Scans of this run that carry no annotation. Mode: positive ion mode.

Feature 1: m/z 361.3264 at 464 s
95.0468|0.076; 119.0000|0.039; 139.0000|0.048; 150.9091|0.053; 170.9562|0.205; 185.0491|0.127; 216.8182|0.046; 259.0681|0.240; 263.2727|0.045; 264.1381|0.149; 287.0045|0.155; 292.8065|0.876; 300.9135|0.197; 303.1044|0.279; 307.2032|0.248; 314.9597|0.089; 315.8182|0.064; 317.0435|0.078; 318.0000|0.046; 319.3094|0.131; 319.8240|0.164; 333.2661|0.212; 343.0624|1.000; 343.8623|0.102; 352.9091|0.056

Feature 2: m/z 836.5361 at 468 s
356.1282|0.033; 416.9409|0.095; 651.5443|1.000; 652.5897|0.034; 695.4316|0.182; 738.4073|0.031; 749.3182|0.042; 776.5017|0.043; 777.4204|0.126

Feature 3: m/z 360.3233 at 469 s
166.0000|0.077; 274.9545|0.183; 276.0000|0.050; 292.0458|0.325; 292.9217|0.553; 300.3154|0.204; 303.0016|0.298; 314.2727|0.050; 315.0399|0.236; 315.8199|0.235; 324.8679|0.113; 342.1381|1.000; 343.2199|0.168

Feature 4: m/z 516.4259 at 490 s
236.2727|0.033; 302.8589|0.160; 327.3069|0.553; 355.2649|1.000; 359.3636|0.034; 381.0909|0.038; 400.9091|0.033; 408.2375|0.082; 433.9091|0.035; 447.7979|0.188; 448.8612|0.260; 469.7238|0.139; 471.0215|0.298; 471.5346|0.236; 498.2799|0.377; 499.1003|0.145

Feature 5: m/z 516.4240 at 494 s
250.1420|0.077; 282.0463|0.074; 302.9907|0.131; 327.2977|0.495; 355.1764|1.000; 359.0335|0.062; 373.0446|0.086; 433.9091|0.040; 455.6924|0.072; 457.1336|0.080; 469.9028|0.185; 471.1534|0.211; 484.4546|0.035; 498.1261|0.164; 498.7273|0.030

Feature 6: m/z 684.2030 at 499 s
267.0165|0.038; 341.0461|0.297; 355.1456|0.129; 428.9184|1.000; 578.5482|0.031; 665.4601|0.045; 666.2853|0.043; 667.3279|0.040

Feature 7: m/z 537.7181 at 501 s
156.9538|0.047; 221.1392|0.050; 281.1471|0.298; 281.9657|0.383; 282.9509|0.038; 351.0545|0.051; 390.2347|0.064; 400.6753|0.045; 401.9570|0.037; 453.2376|0.049; 461.9511|0.041; 470.0387|0.061; 474.3192|0.037; 476.8784|0.071; 503.9520|0.297; 505.0157|0.119; 507.4483|0.067; 509.0450|0.047; 519.4218|0.868; 520.0814|1.000; 520.9530|0.068

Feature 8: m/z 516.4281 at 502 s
304.8238|0.062; 327.2313|0.358; 355.2901|1.000; 365.9559|0.039; 448.1678|0.168; 448.9623|0.039; 455.7745|0.050; 469.7755|0.040; 471.1010|0.089; 498.0027|0.433; 498.7625|0.042

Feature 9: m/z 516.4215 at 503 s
302.6808|0.047; 327.3755|0.275; 355.3299|1.000; 359.0451|0.077; 379.8113|0.080; 403.0458|0.045; 403.9524|0.072; 448.0580|0.139; 448.7782|0.107; 452.4962|0.053; 456.8675|0.051; 457.6867|0.046; 458.2593|0.139; 471.2227|0.223; 486.1393|0.052; 497.8792|0.056; 498.5412|0.082; 499.5970|0.043

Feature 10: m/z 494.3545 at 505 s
327.1546|0.128; 328.1903|0.346; 349.2604|0.424; 350.2144|1.000; 425.9667|0.036; 441.4696|0.035; 473.0918|0.034

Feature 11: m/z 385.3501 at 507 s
109.0900|0.063; 125.0463|0.037; 171.8181|0.068; 173.1362|0.034; 177.1100|0.076; 190.9076|0.065; 215.0523|0.149; 227.1426|0.053; 228.0521|0.055; 245.3094|0.045; 247.2261|0.032; 255.0322|0.146; 255.9605|0.036; 273.2742|0.055; 287.2272|0.043; 302.9566|0.061; 316.9823|0.260; 318.1835|0.049; 340.8534|0.105; 367.1976|1.000; 375.7718|0.031

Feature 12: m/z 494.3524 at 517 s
327.2483|0.139; 328.2676|0.159; 349.1469|0.455; 350.1389|1.000

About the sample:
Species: Mus musculus
Instrument: LTQ-FT Thermo Scientific
Treatment: fed normal chow diet
Genotype: wild type
Method: TG positive mode LC-MS, LTQ ion trap
Material: hepatocyte lipid droplets
Project: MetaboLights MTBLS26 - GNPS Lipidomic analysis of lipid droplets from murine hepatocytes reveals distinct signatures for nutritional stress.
